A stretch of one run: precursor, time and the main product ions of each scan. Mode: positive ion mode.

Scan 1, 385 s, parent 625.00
<pre>
- [112.1125] 5
- [135.0813] 4
- [236.1441] 8
- [252.1748] 6
- [254.1907] 6
- [258.2219] 11
- [270.2224] 9
- [272.2379] 17
- [353.2292] 5
- [455.2219] 5
- [461.2150] 100
- [462.2189] 24
- [463.2226] 4
- [477.1894] 5
- [573.2682] 7
</pre>

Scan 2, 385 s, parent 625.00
<pre>
- [112.1126] 5
- [135.0809] 4
- [236.1432] 5
- [252.1746] 5
- [254.1909] 5
- [258.2218] 10
- [270.2216] 8
- [272.2377] 15
- [461.2148] 100
- [462.2184] 23
- [463.2230] 5
- [477.1896] 6
- [573.2672] 5
</pre>

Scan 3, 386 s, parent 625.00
<pre>
- [112.1126] 6
- [135.0806] 4
- [252.1748] 5
- [254.1911] 6
- [258.2218] 12
- [266.1909] 4
- [270.2220] 10
- [272.2379] 17
- [273.2399] 4
- [461.2149] 100
- [462.2189] 23
- [463.2229] 5
- [477.1897] 5
- [517.2413] 5
</pre>

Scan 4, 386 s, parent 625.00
<pre>
- [112.1127] 8
- [123.0805] 5
- [135.0807] 7
- [240.1753] 8
- [252.1754] 7
- [254.1908] 10
- [256.2061] 6
- [258.2220] 19
- [266.1906] 8
- [270.2221] 14
- [272.2374] 21
- [273.2384] 5
- [461.2152] 100
- [462.2188] 23
- [463.2240] 5
- [477.1902] 5
- [517.2403] 12
- [573.2639] 4
</pre>

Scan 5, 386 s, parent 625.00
<pre>
- [91.0548] 8
- [105.0705] 6
- [107.0858] 6
- [112.1126] 16
- [115.0543] 6
- [119.0864] 7
- [123.0806] 8
- [135.0805] 12
- [210.1277] 7
- [217.0876] 6
- [224.1444] 6
- [236.1440] 6
- [240.1754] 18
- [252.1750] 14
- [254.1911] 20
- [256.2059] 12
- [258.2222] 39
- [259.2242] 7
- [266.1906] 15
- [268.2051] 7
- [270.2220] 28
- [271.2259] 5
- [272.2375] 34
- [273.2387] 9
- [293.1729] 9
- [335.1838] 6
- [347.1830] 6
- [349.1996] 6
- [391.2066] 5
- [461.2156] 100
- [462.2204] 24
- [463.2228] 6
- [517.2421] 34
- [518.2446] 10
- [557.2733] 10
- [573.2675] 10
</pre>

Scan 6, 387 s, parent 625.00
<pre>
- [91.0549] 14
- [105.0697] 12
- [112.1124] 31
- [115.0547] 11
- [119.0855] 13
- [123.0811] 16
- [133.1011] 11
- [135.0809] 21
- [210.1279] 12
- [224.1435] 12
- [240.1748] 39
- [252.1746] 26
- [254.1903] 33
- [256.2062] 24
- [258.2217] 76
- [259.2249] 14
- [266.1910] 28
- [268.2047] 15
- [270.2222] 52
- [272.2378] 50
- [273.2377] 15
- [279.0946] 11
- [293.1723] 17
- [293.2127] 12
- [335.1834] 12
- [347.1849] 11
- [387.2033] 11
- [421.2200] 11
- [461.2161] 74
- [462.2205] 18
- [517.2411] 100
- [518.2453] 28
- [521.3286] 11
- [552.2476] 15
- [557.2720] 31
- [573.2654] 19
</pre>

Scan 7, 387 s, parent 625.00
<pre>
- [91.0545] 11
- [105.0708] 11
- [112.1127] 25
- [119.0858] 9
- [121.1014] 8
- [123.0811] 14
- [135.0808] 17
- [201.0471] 10
- [210.1287] 11
- [240.1752] 29
- [252.1742] 24
- [254.1908] 27
- [256.2058] 15
- [258.2222] 60
- [259.2247] 10
- [266.1906] 20
- [268.2053] 15
- [270.2225] 41
- [272.2374] 30
- [273.2388] 8
- [293.1718] 10
- [335.1837] 10
- [387.1982] 12
- [419.3303] 9
- [421.2166] 9
- [437.3420] 17
- [455.3510] 11
- [461.2169] 20
- [517.2411] 100
- [518.2458] 26
- [519.2506] 10
- [533.2189] 10
- [552.2479] 17
- [557.2726] 30
- [558.2764] 9
- [573.2663] 20
</pre>

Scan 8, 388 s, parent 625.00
<pre>
- [91.0542] 8
- [105.0706] 8
- [112.1125] 21
- [115.0543] 8
- [119.0860] 10
- [123.0806] 11
- [135.0809] 14
- [210.1278] 8
- [240.1750] 23
- [252.1749] 21
- [254.1908] 26
- [256.2055] 13
- [258.2218] 51
- [259.2255] 11
- [266.1913] 17
- [268.2060] 13
- [270.2217] 35
- [271.2249] 8
- [272.2369] 18
- [335.1832] 9
- [347.1827] 8
- [349.1980] 7
- [387.1990] 11
- [419.3301] 12
- [437.3417] 27
- [438.3449] 8
- [455.3511] 15
- [461.2174] 8
- [517.2412] 100
- [518.2452] 27
- [519.2495] 9
- [533.2181] 9
- [552.2478] 18
- [557.2721] 35
- [558.2757] 10
- [573.2651] 20
</pre>

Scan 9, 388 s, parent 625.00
<pre>
- [91.0545] 8
- [105.0709] 7
- [112.1122] 17
- [119.0856] 8
- [123.0812] 11
- [135.0809] 12
- [182.1176] 12
- [240.1751] 20
- [252.1752] 20
- [254.1910] 24
- [256.2063] 11
- [258.2222] 49
- [259.2253] 10
- [266.1903] 14
- [268.2056] 14
- [270.2217] 35
- [271.2248] 7
- [272.2366] 14
- [303.2038] 10
- [335.1849] 8
- [347.1813] 7
- [387.2009] 8
- [419.3291] 12
- [437.3409] 30
- [438.3438] 9
- [455.3515] 18
- [498.2296] 8
- [517.2407] 100
- [518.2444] 25
- [519.2515] 8
- [533.2155] 8
- [552.2466] 16
- [553.2502] 7
- [557.2712] 32
- [558.2756] 11
- [573.2637] 17
</pre>

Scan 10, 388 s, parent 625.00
<pre>
- [91.0545] 8
- [100.0391] 8
- [105.0708] 7
- [112.1123] 19
- [115.0548] 8
- [119.0858] 8
- [123.0811] 11
- [135.0804] 11
- [182.1175] 15
- [240.1748] 15
- [252.1747] 14
- [254.1908] 27
- [256.2056] 11
- [258.2214] 47
- [259.2243] 10
- [266.1910] 14
- [268.2057] 16
- [270.2219] 35
- [271.2244] 8
- [272.2372] 12
- [303.2033] 12
- [342.2055] 8
- [347.1834] 8
- [349.1985] 7
- [419.3303] 9
- [437.3411] 24
- [455.3517] 14
- [507.2307] 8
- [517.2409] 100
- [518.2448] 26
- [519.2493] 7
- [533.2158] 7
- [552.2477] 14
- [557.2715] 26
- [558.2759] 7
- [573.2630] 13
</pre>

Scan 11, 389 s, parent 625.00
<pre>
- [91.0548] 7
- [100.0399] 8
- [105.0708] 7
- [112.1121] 16
- [119.0857] 6
- [123.0808] 9
- [128.0632] 6
- [135.0808] 9
- [182.1178] 17
- [240.1754] 13
- [242.1905] 6
- [252.1747] 10
- [254.1912] 27
- [256.2052] 9
- [258.2222] 45
- [259.2255] 8
- [266.1911] 13
- [268.2061] 13
- [270.2222] 33
- [272.2371] 12
- [303.2041] 12
- [342.2060] 6
- [347.1831] 6
- [391.2083] 6
- [419.3309] 6
- [437.3409] 14
- [455.3508] 8
- [507.2331] 14
- [517.2410] 100
- [518.2447] 27
- [519.2501] 8
- [533.2177] 8
- [552.2474] 10
- [557.2726] 14
- [571.1790] 9
- [573.2668] 7
</pre>

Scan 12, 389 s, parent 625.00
<pre>
- [91.0541] 7
- [112.1124] 16
- [115.0546] 6
- [119.0856] 7
- [123.0806] 9
- [135.0811] 11
- [182.1177] 13
- [234.1288] 8
- [238.1584] 6
- [240.1753] 13
- [242.1912] 6
- [252.1758] 8
- [254.1911] 25
- [256.2055] 9
- [258.2222] 41
- [259.2247] 9
- [266.1901] 13
- [268.2060] 14
- [270.2219] 32
- [272.2378] 13
- [303.2043] 9
- [321.2547] 6
- [329.1359] 7
- [347.1825] 7
- [349.1993] 7
- [351.2132] 6
- [391.2099] 7
- [437.3414] 10
- [455.2264] 7
- [507.2340] 18
- [517.2412] 100
- [518.2450] 27
- [519.2475] 7
- [533.2156] 9
- [557.2729] 7
- [571.1785] 11
</pre>

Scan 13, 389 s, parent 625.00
<pre>
- [91.0546] 9
- [105.0698] 7
- [112.1123] 17
- [115.0543] 7
- [119.0858] 7
- [123.0807] 10
- [128.0619] 7
- [135.0804] 11
- [182.1179] 6
- [234.1274] 11
- [240.1745] 13
- [252.1748] 8
- [254.1908] 28
- [256.2060] 8
- [258.2220] 45
- [259.2255] 8
- [266.1906] 14
- [268.2059] 14
- [270.2217] 36
- [271.2249] 7
- [272.2373] 15
- [282.2227] 7
- [329.1367] 16
- [335.1838] 7
- [347.1830] 7
- [349.1996] 7
- [391.2089] 7
- [437.3403] 8
- [439.3559] 11
- [455.2247] 23
- [507.2328] 18
- [517.2407] 100
- [518.2441] 27
- [519.2512] 7
- [533.2153] 7
- [571.1783] 11
</pre>

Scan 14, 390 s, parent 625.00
<pre>
- [91.0543] 13
- [112.1125] 20
- [115.0540] 10
- [119.0854] 9
- [123.0810] 12
- [128.0630] 11
- [135.0809] 16
- [201.0471] 9
- [207.0677] 8
- [234.1282] 13
- [240.1748] 16
- [252.1743] 9
- [254.1904] 32
- [255.1941] 8
- [256.2057] 11
- [258.2220] 53
- [259.2248] 10
- [266.1899] 16
- [268.2060] 16
- [270.2220] 44
- [271.2255] 8
- [272.2374] 22
- [284.2364] 9
- [329.1367] 35
- [335.1842] 9
- [347.1835] 10
- [349.1981] 8
- [421.3460] 8
- [437.3409] 9
- [439.3563] 17
- [455.2250] 63
- [456.2291] 15
- [507.2306] 16
- [517.2410] 100
- [518.2446] 25
- [533.2177] 9
</pre>

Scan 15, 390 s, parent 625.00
<pre>
- [91.0545] 16
- [105.0340] 11
- [105.0701] 12
- [112.1124] 24
- [115.0541] 14
- [119.0857] 10
- [123.0806] 14
- [128.0621] 14
- [129.0686] 11
- [135.0809] 21
- [141.0701] 12
- [149.0238] 10
- [152.0634] 11
- [155.0850] 10
- [171.1027] 10
- [234.1271] 15
- [240.1744] 22
- [252.1747] 14
- [254.1900] 35
- [256.2054] 13
- [258.2217] 55
- [259.2240] 10
- [266.1904] 20
- [268.2064] 16
- [270.2218] 52
- [272.2373] 26
- [284.2382] 12
- [329.1362] 54
- [330.1405] 10
- [347.1823] 11
- [439.3569] 17
- [455.2249] 100
- [456.2289] 22
- [507.2329] 15
- [517.2410] 90
- [518.2446] 24
</pre>

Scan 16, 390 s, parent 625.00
<pre>
- [91.0545] 18
- [105.0337] 13
- [105.0697] 12
- [112.1124] 27
- [115.0545] 16
- [123.0808] 14
- [128.0625] 17
- [135.0807] 30
- [141.0700] 12
- [149.0234] 13
- [152.0624] 12
- [155.0851] 12
- [161.0604] 15
- [207.0650] 12
- [240.1748] 28
- [252.1754] 15
- [254.1909] 40
- [256.2057] 16
- [258.2223] 59
- [259.2249] 12
- [265.1080] 12
- [266.1902] 22
- [268.2057] 16
- [270.2219] 58
- [271.2249] 12
- [272.2372] 32
- [284.2368] 12
- [329.1361] 71
- [335.1849] 12
- [347.1832] 13
- [349.1977] 12
- [455.2249] 100
- [456.2284] 23
- [507.2360] 14
- [517.2412] 67
- [518.2466] 16
</pre>

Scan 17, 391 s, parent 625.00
<pre>
- [91.0546] 26
- [105.0341] 22
- [105.0702] 17
- [112.1124] 38
- [115.0547] 22
- [123.0806] 20
- [128.0626] 23
- [135.0805] 49
- [141.0697] 17
- [149.0236] 19
- [155.0856] 16
- [161.0604] 21
- [207.0660] 18
- [240.1744] 42
- [244.2066] 17
- [252.1752] 24
- [254.1908] 57
- [256.2062] 27
- [258.2220] 80
- [265.1083] 19
- [266.1904] 32
- [268.2057] 20
- [269.0929] 18
- [270.2221] 82
- [272.2369] 50
- [289.1887] 18
- [313.1040] 21
- [329.1359] 100
- [330.1399] 19
- [347.1841] 17
- [349.1996] 16
- [455.2242] 87
- [456.2303] 22
- [461.1412] 19
- [465.2209] 17
- [517.2415] 60
</pre>

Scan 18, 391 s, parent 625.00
<pre>
- [91.0540] 26
- [105.0343] 22
- [105.0697] 17
- [112.1122] 37
- [115.0545] 22
- [123.0808] 20
- [128.0621] 19
- [135.0808] 49
- [149.0238] 20
- [161.0598] 18
- [201.0480] 15
- [207.0654] 16
- [240.1744] 39
- [242.1899] 15
- [244.2065] 17
- [252.1747] 23
- [254.1902] 59
- [256.2056] 29
- [258.2216] 67
- [259.2251] 15
- [265.1076] 18
- [266.1906] 34
- [268.2056] 18
- [269.0924] 19
- [270.2220] 76
- [272.2366] 43
- [289.1882] 22
- [313.1045] 31
- [329.1359] 100
- [330.1402] 17
- [335.1828] 15
- [349.1976] 17
- [455.2247] 43
- [461.1413] 20
- [465.2232] 32
- [517.2401] 49
</pre>

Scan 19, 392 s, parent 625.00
<pre>
- [91.0544] 34
- [105.0340] 29
- [112.1127] 42
- [115.0544] 20
- [123.0810] 24
- [128.0627] 22
- [135.0808] 50
- [149.0243] 24
- [207.0664] 22
- [240.1749] 39
- [244.2056] 22
- [252.1752] 25
- [254.1906] 80
- [256.2055] 45
- [258.2220] 93
- [265.1086] 25
- [266.1912] 44
- [268.2055] 24
- [270.2219] 92
- [272.2369] 51
- [280.2064] 57
- [282.2216] 18
- [284.2373] 18
- [289.1873] 18
- [313.1046] 46
- [329.1365] 93
- [349.1977] 20
- [403.2106] 19
- [453.3353] 61
- [455.2269] 19
- [461.1433] 24
- [465.2231] 46
- [471.3461] 23
- [517.2414] 100
- [518.2455] 28
- [541.1681] 31
</pre>

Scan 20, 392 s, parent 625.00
<pre>
- [91.0544] 22
- [105.0342] 18
- [112.1121] 30
- [119.0856] 14
- [123.0812] 17
- [135.0808] 29
- [149.0238] 18
- [207.0665] 21
- [240.1749] 24
- [244.2060] 20
- [252.1752] 20
- [254.1908] 55
- [256.2063] 37
- [258.2220] 67
- [260.2377] 14
- [265.1080] 22
- [266.1908] 24
- [268.2057] 19
- [270.2216] 66
- [272.2381] 42
- [280.2064] 81
- [281.2091] 17
- [282.2214] 15
- [313.1048] 28
- [329.1365] 41
- [373.2188] 17
- [403.2122] 18
- [435.3254] 20
- [453.3365] 67
- [454.3399] 19
- [461.1420] 21
- [465.2239] 26
- [471.3461] 27
- [517.2419] 100
- [518.2453] 27
- [541.1682] 21
</pre>

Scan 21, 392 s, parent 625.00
<pre>
- [91.0548] 14
- [112.1126] 22
- [123.0808] 12
- [135.0805] 20
- [149.0240] 15
- [207.0659] 15
- [224.1437] 9
- [240.1751] 16
- [244.2063] 17
- [252.1750] 17
- [254.1911] 34
- [256.2058] 23
- [258.2214] 44
- [260.2368] 11
- [265.1083] 17
- [266.1906] 17
- [268.2056] 14
- [270.2220] 46
- [271.2249] 9
- [272.2376] 29
- [280.2066] 79
- [281.2095] 16
- [282.2196] 10
- [284.2372] 9
- [313.1049] 14
- [329.1373] 14
- [373.2193] 13
- [403.2129] 14
- [435.3263] 15
- [453.3363] 47
- [454.3405] 15
- [461.1432] 25
- [471.3467] 21
- [517.2412] 100
- [518.2451] 29
- [541.1698] 13
</pre>

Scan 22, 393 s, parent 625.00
<pre>
- [91.0541] 7
- [112.1126] 15
- [115.0544] 6
- [123.0811] 8
- [135.0809] 17
- [149.0238] 12
- [207.0655] 13
- [240.1756] 10
- [244.2067] 16
- [252.1750] 15
- [254.1907] 23
- [256.2062] 16
- [258.2222] 31
- [260.2376] 8
- [265.1073] 18
- [266.1902] 12
- [268.2060] 12
- [270.2222] 31
- [272.2373] 20
- [279.0941] 6
- [280.2067] 56
- [281.2101] 11
- [282.2209] 8
- [347.1838] 7
- [373.2188] 12
- [403.2114] 11
- [435.3265] 7
- [453.3365] 26
- [454.3415] 8
- [461.1427] 24
- [471.3464] 10
- [517.2414] 100
- [518.2452] 27
- [519.2512] 8
- [533.2170] 8
- [541.1687] 7
</pre>

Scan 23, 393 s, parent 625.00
<pre>
- [91.0547] 5
- [112.1124] 11
- [115.0545] 5
- [123.0812] 7
- [135.0811] 17
- [149.0237] 9
- [159.0805] 6
- [207.0661] 11
- [240.1746] 7
- [244.2066] 12
- [252.1747] 13
- [254.1912] 16
- [256.2055] 11
- [258.2219] 23
- [260.2378] 5
- [265.1086] 14
- [266.1908] 9
- [268.2068] 11
- [270.2222] 23
- [271.2246] 5
- [272.2380] 15
- [280.2065] 30
- [281.2099] 7
- [282.2193] 5
- [284.2368] 5
- [326.1729] 6
- [347.1828] 5
- [373.2198] 11
- [403.2112] 12
- [453.3357] 11
- [461.1425] 23
- [462.1450] 5
- [517.2411] 100
- [518.2455] 27
- [519.2481] 6
- [533.2167] 8
</pre>

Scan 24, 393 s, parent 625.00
<pre>
- [91.0547] 4
- [112.1126] 10
- [123.0806] 5
- [135.0810] 19
- [149.0237] 7
- [159.0804] 6
- [207.0655] 9
- [240.1753] 5
- [244.2062] 7
- [252.1752] 9
- [254.1907] 12
- [256.2059] 7
- [258.2226] 15
- [265.1079] 11
- [266.1906] 7
- [268.2067] 10
- [270.2221] 18
- [272.2373] 12
- [280.2058] 15
- [284.2374] 4
- [286.0905] 5
- [326.1735] 7
- [347.1846] 4
- [373.2181] 11
- [403.2100] 13
- [461.1422] 19
- [462.1473] 4
- [517.2411] 100
- [518.2449] 26
- [519.2478] 7
- [533.2161] 8
</pre>

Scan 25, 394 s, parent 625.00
<pre>
- [112.1124] 7
- [123.0812] 5
- [135.0807] 19
- [149.0236] 5
- [159.0805] 5
- [207.0658] 6
- [242.1911] 4
- [252.1746] 5
- [254.1909] 9
- [256.2059] 4
- [258.2221] 11
- [262.1801] 4
- [265.1077] 8
- [266.1911] 6
- [268.2057] 7
- [270.2218] 13
- [272.2377] 10
- [280.2065] 7
- [286.0901] 5
- [326.1731] 7
- [373.2195] 11
- [403.2094] 13
- [461.1422] 12
- [517.2415] 100
- [518.2449] 26
- [519.2487] 6
- [533.2151] 7
- [573.2686] 6
</pre>

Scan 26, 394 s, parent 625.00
<pre>
- [112.1123] 6
- [123.0818] 4
- [135.0807] 17
- [254.1915] 6
- [258.2220] 8
- [262.1808] 5
- [265.1086] 5
- [266.1904] 5
- [268.2061] 5
- [270.2222] 10
- [272.2378] 8
- [326.1737] 6
- [373.2193] 9
- [403.2099] 13
- [461.1431] 8
- [517.2412] 100
- [518.2448] 26
- [519.2491] 6
- [533.2154] 7
- [573.2684] 10
</pre>

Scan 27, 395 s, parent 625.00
<pre>
- [112.1124] 5
- [135.0811] 14
- [254.1912] 6
- [258.2223] 7
- [262.1801] 4
- [265.1084] 4
- [266.1912] 5
- [268.2058] 5
- [270.2216] 8
- [272.2374] 7
- [373.2198] 9
- [403.2094] 13
- [461.1432] 6
- [517.2412] 100
- [518.2449] 26
- [519.2473] 6
- [533.2156] 8
- [573.2679] 15
- [574.2717] 5
</pre>

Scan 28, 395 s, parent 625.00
<pre>
- [112.1125] 5
- [135.0807] 11
- [254.1914] 7
- [258.2220] 7
- [265.1082] 5
- [266.1902] 5
- [268.2058] 4
- [270.2215] 8
- [272.2380] 8
- [282.2220] 6
- [373.2195] 11
- [403.2092] 11
- [461.1431] 7
- [517.2411] 100
- [518.2446] 26
- [519.2491] 6
- [533.2155] 8
- [573.2675] 25
- [574.2715] 7
</pre>

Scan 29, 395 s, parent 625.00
<pre>
- [112.1129] 8
- [123.0811] 5
- [135.0809] 11
- [149.0238] 5
- [207.0658] 6
- [242.1911] 6
- [252.1750] 5
- [254.1911] 9
- [258.2217] 10
- [265.1080] 8
- [266.1913] 7
- [268.2065] 6
- [270.2218] 12
- [272.2374] 11
- [282.2222] 18
- [284.2373] 5
- [373.2198] 19
- [403.2099] 12
- [461.1422] 13
- [517.2413] 100
- [518.2455] 26
- [519.2496] 6
- [533.2155] 8
- [573.2678] 52
- [574.2717] 17
- [575.2730] 4
- [589.2426] 5
</pre>

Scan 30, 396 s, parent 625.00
<pre>
- [91.0547] 5
- [112.1124] 10
- [123.0813] 6
- [135.0808] 11
- [149.0239] 8
- [207.0659] 9
- [242.1911] 8
- [252.1748] 7
- [254.1911] 13
- [256.2054] 5
- [258.2218] 15
- [265.1075] 14
- [266.1907] 10
- [268.2055] 10
- [270.2219] 17
- [272.2379] 15
- [280.2057] 5
- [282.2222] 42
- [283.2258] 9
- [284.2367] 8
- [349.1981] 5
- [373.2192] 28
- [374.2236] 5
- [379.2081] 5
- [403.2096] 11
- [431.2271] 6
- [461.1416] 21
- [462.1454] 4
- [517.2411] 77
- [518.2448] 19
- [519.2502] 5
- [533.2154] 6
- [573.2672] 100
- [574.2708] 29
- [575.2762] 7
- [589.2419] 9
</pre>

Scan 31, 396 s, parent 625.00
<pre>
- [112.1126] 9
- [123.0815] 6
- [135.0813] 7
- [149.0241] 7
- [165.1001] 5
- [171.1061] 5
- [207.0658] 8
- [236.1433] 5
- [242.1911] 7
- [252.1757] 8
- [254.1911] 12
- [256.2066] 5
- [258.2222] 14
- [265.1082] 13
- [266.1908] 9
- [268.2064] 9
- [270.2217] 15
- [272.2378] 15
- [280.2049] 5
- [282.2223] 43
- [283.2254] 9
- [284.2371] 7
- [335.1846] 5
- [373.2201] 27
- [374.2221] 6
- [379.2095] 5
- [403.2084] 5
- [431.2259] 8
- [455.1921] 5
- [461.1423] 22
- [517.2417] 31
- [518.2447] 7
- [573.2673] 100
- [574.2710] 30
- [575.2748] 8
- [589.2424] 10
</pre>

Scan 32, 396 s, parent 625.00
<pre>
- [112.1126] 10
- [123.0810] 6
- [135.0809] 9
- [149.0238] 6
- [165.0981] 5
- [200.2018] 8
- [207.0658] 8
- [236.1437] 9
- [242.1914] 6
- [252.1752] 10
- [254.1913] 11
- [256.2062] 5
- [258.2222] 15
- [265.1083] 13
- [266.1905] 10
- [268.2061] 9
- [270.2221] 17
- [272.2372] 19
- [280.2057] 5
- [282.2228] 37
- [283.2258] 8
- [284.2366] 7
- [335.1841] 5
- [349.1985] 5
- [357.1786] 8
- [373.2193] 30
- [374.2234] 6
- [379.2079] 6
- [431.2238] 7
- [461.1425] 21
- [462.1465] 5
- [517.2422] 11
- [573.2675] 100
- [574.2706] 31
- [575.2763] 8
- [589.2421] 11
</pre>

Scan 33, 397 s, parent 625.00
<pre>
- [112.1124] 11
- [123.0805] 6
- [135.0811] 14
- [149.0244] 7
- [200.2016] 10
- [207.0656] 7
- [236.1445] 17
- [242.1904] 5
- [252.1750] 13
- [254.1908] 13
- [256.2070] 6
- [258.2218] 16
- [265.1079] 13
- [266.1911] 12
- [268.2066] 12
- [270.2220] 18
- [272.2375] 25
- [273.2407] 6
- [280.2047] 6
- [282.2220] 25
- [283.2250] 6
- [284.2370] 8
- [335.1852] 5
- [357.1790] 12
- [373.2194] 33
- [374.2235] 6
- [379.2088] 6
- [431.2224] 6
- [437.2248] 6
- [447.2911] 6
- [461.1423] 20
- [517.2422] 5
- [573.2675] 100
- [574.2711] 30
- [575.2742] 8
- [589.2428] 10
</pre>

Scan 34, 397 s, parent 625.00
<pre>
- [112.1124] 14
- [123.0809] 8
- [135.0813] 19
- [149.0239] 7
- [200.2010] 9
- [207.0661] 8
- [221.1202] 6
- [236.1439] 20
- [237.1490] 6
- [252.1745] 13
- [254.1908] 16
- [256.2072] 8
- [258.2218] 18
- [265.1080] 11
- [266.1915] 16
- [268.2060] 12
- [270.2220] 21
- [272.2372] 32
- [273.2406] 6
- [280.2055] 5
- [282.2223] 17
- [284.2375] 10
- [335.1847] 6
- [349.1971] 6
- [351.2148] 6
- [357.1779] 10
- [373.2195] 32
- [374.2237] 6
- [401.2784] 6
- [437.2282] 9
- [447.2920] 7
- [461.1418] 17
- [573.2675] 100
- [574.2704] 31
- [575.2761] 8
- [589.2422] 10
</pre>

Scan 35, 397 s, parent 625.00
<pre>
- [91.0548] 7
- [112.1123] 16
- [119.0856] 6
- [123.0807] 9
- [135.0808] 22
- [149.0235] 6
- [200.2015] 6
- [207.0659] 7
- [236.1441] 22
- [237.1488] 6
- [252.1747] 12
- [254.1906] 18
- [256.2066] 8
- [258.2213] 19
- [265.1085] 9
- [266.1906] 19
- [268.2054] 11
- [270.2221] 23
- [272.2375] 37
- [273.2407] 7
- [282.2221] 10
- [284.2373] 11
- [349.1972] 6
- [351.2133] 6
- [357.1781] 8
- [373.2193] 30
- [374.2237] 6
- [401.2796] 8
- [437.2222] 6
- [447.2923] 8
- [461.1422] 12
- [461.2660] 6
- [573.2670] 100
- [574.2702] 29
- [575.2744] 8
- [589.2413] 11
</pre>

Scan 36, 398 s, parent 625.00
<pre>
- [91.0547] 7
- [112.1121] 17
- [119.0854] 6
- [121.1015] 6
- [123.0807] 9
- [135.0806] 22
- [149.0243] 6
- [207.0654] 7
- [236.1436] 17
- [252.1739] 10
- [254.1905] 21
- [256.2064] 9
- [258.2221] 19
- [260.2380] 6
- [265.1084] 9
- [266.1907] 23
- [268.2056] 12
- [270.2217] 22
- [272.2373] 36
- [273.2407] 7
- [279.0947] 6
- [280.2061] 7
- [282.2219] 8
- [284.2372] 12
- [349.1965] 7
- [351.2139] 6
- [373.2194] 27
- [401.2794] 9
- [447.2916] 11
- [461.1418] 10
- [461.2700] 6
- [491.2365] 8
- [573.2673] 100
- [574.2708] 30
- [575.2721] 7
- [589.2422] 11
</pre>

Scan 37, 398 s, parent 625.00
<pre>
- [91.0544] 7
- [105.0340] 7
- [105.0705] 7
- [112.1125] 18
- [119.0850] 7
- [121.1017] 7
- [122.0609] 8
- [123.0813] 10
- [135.0811] 22
- [159.0800] 8
- [207.0661] 7
- [236.1435] 14
- [238.1587] 7
- [252.1746] 10
- [254.1906] 22
- [256.2065] 10
- [258.2218] 21
- [265.1080] 9
- [266.1911] 28
- [268.2056] 15
- [270.2215] 24
- [272.2376] 39
- [273.2397] 8
- [282.2220] 8
- [284.2383] 14
- [349.1977] 7
- [373.2191] 25
- [393.2237] 7
- [447.2917] 16
- [461.1416] 11
- [461.2641] 8
- [491.2384] 14
- [573.2673] 100
- [574.2711] 30
- [575.2740] 8
- [589.2432] 11
</pre>

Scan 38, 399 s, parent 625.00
<pre>
- [77.0391] 10
- [91.0546] 10
- [105.0337] 17
- [112.1124] 21
- [115.0545] 9
- [122.0609] 20
- [123.0806] 13
- [135.0809] 23
- [159.0799] 13
- [207.0657] 9
- [236.1444] 13
- [252.1740] 15
- [254.1906] 29
- [256.2057] 12
- [258.2218] 25
- [265.1097] 13
- [266.1916] 33
- [268.2054] 21
- [270.2216] 30
- [272.2379] 47
- [273.2395] 9
- [282.2216] 9
- [284.2377] 22
- [349.1981] 10
- [373.2175] 22
- [391.2100] 9
- [421.2219] 9
- [447.2930] 26
- [459.2358] 9
- [461.1415] 16
- [461.2682] 10
- [491.2387] 24
- [573.2672] 100
- [574.2703] 28
- [575.2784] 10
- [589.2420] 11
</pre>

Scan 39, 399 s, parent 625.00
<pre>
- [77.0390] 19
- [79.0548] 21
- [91.0547] 16
- [105.0339] 42
- [112.1124] 33
- [119.0865] 15
- [122.0606] 50
- [123.0807] 21
- [135.0812] 26
- [159.0805] 25
- [201.0478] 17
- [207.0665] 16
- [236.1447] 15
- [242.1917] 16
- [252.1749] 22
- [254.1907] 41
- [256.2061] 19
- [258.2223] 37
- [265.1102] 24
- [266.1912] 44
- [268.2058] 38
- [270.2220] 49
- [272.2375] 65
- [279.0939] 15
- [282.2212] 15
- [284.2365] 33
- [349.1988] 17
- [373.2180] 28
- [391.2095] 18
- [447.2930] 48
- [459.2364] 16
- [461.1426] 32
- [461.2674] 16
- [491.2378] 32
- [573.2675] 100
- [574.2714] 31
</pre>

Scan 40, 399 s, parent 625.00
<pre>
- [77.0392] 33
- [79.0548] 36
- [91.0544] 23
- [105.0340] 74
- [112.1128] 47
- [115.0551] 24
- [122.0605] 85
- [123.0802] 24
- [128.0626] 20
- [135.0808] 34
- [159.0801] 30
- [207.0665] 23
- [224.1433] 22
- [242.1911] 24
- [252.1742] 31
- [254.1916] 54
- [256.2068] 27
- [258.2220] 51
- [265.1096] 33
- [266.1919] 52
- [268.2061] 64
- [270.2215] 69
- [272.2374] 100
- [282.2223] 23
- [284.2379] 56
- [303.1672] 32
- [329.1363] 24
- [349.1996] 25
- [373.2184] 29
- [391.2091] 20
- [447.2924] 77
- [461.1432] 43
- [461.2671] 23
- [491.2393] 37
- [573.2678] 94
- [574.2711] 29
</pre>

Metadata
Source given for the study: cover crops
Study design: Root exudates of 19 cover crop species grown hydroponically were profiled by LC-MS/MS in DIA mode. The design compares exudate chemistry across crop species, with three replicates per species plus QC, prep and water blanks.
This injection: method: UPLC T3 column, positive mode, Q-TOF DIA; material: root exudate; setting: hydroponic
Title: CoverCrop RootExudates LCMS/MS DIA
